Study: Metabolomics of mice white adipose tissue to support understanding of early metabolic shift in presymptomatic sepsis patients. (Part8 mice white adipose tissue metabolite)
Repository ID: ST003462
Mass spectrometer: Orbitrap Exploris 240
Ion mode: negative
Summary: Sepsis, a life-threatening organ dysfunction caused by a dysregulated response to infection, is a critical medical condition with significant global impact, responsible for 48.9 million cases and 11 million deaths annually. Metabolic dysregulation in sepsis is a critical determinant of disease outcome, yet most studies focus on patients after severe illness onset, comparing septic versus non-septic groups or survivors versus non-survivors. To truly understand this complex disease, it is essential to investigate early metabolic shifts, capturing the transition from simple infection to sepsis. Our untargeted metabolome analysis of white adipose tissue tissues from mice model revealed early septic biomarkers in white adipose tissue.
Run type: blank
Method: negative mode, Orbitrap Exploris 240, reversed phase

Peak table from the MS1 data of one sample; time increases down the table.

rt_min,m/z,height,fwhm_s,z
7.77,414.851,2.8e4,23,-
7.77,86.947,2.7e4,8,-
7.77,621.766,2.4e4,5,-
7.78,384.861,8.7e4,58,-
7.78,312.172,3.4e4,26,-
7.78,598.779,2.6e4,23,-
7.79,211.134,3.8e4,3,-
7.79,744.784,3.3e4,29,-
7.80,133.907,9.2e4,7,-
7.80,530.866,6.3e4,80,-
7.80,166.051,4.6e4,7,-
7.80,793.692,3.4e4,3,-
7.80,477.779,3.0e4,29,-
7.81,260.917,4.0e4,34,-
7.81,756.741,3.9e4,17,-
7.81,324.908,3.9e4,12,-
7.81,557.812,3.1e4,8,-
7.81,539.825,3.0e4,26,-
7.81,157.863,2.5e4,4,-
7.82,462.878,1.1e5,96,-
7.82,328.956,9.7e4,3,-
7.82,594.217,9.6e4,3,-
7.82,338.985,7.7e4,3,-
7.82,544.818,3.9e4,36,-
7.82,145.926,3.6e4,4,-
7.82,339.164,3.5e4,5,-
7.82,654.805,3.3e4,11,-
7.82,318.872,3.2e4,56,-
7.82,385.163,3.0e4,8,-
7.82,390.872,2.9e4,6,-
7.82,203.074,2.7e4,9,-
7.82,602.765,2.6e4,26,-
7.82,538.801,2.6e4,9,-
7.82,330.886,2.4e4,7,-
7.83,377.947,1.2e5,3,-
7.83,321.982,9.3e4,3,-
7.83,386.931,9.0e4,3,-
7.83,239.060,7.6e4,3,-
7.83,417.961,6.5e4,3,-
7.83,452.923,4.5e4,26,-
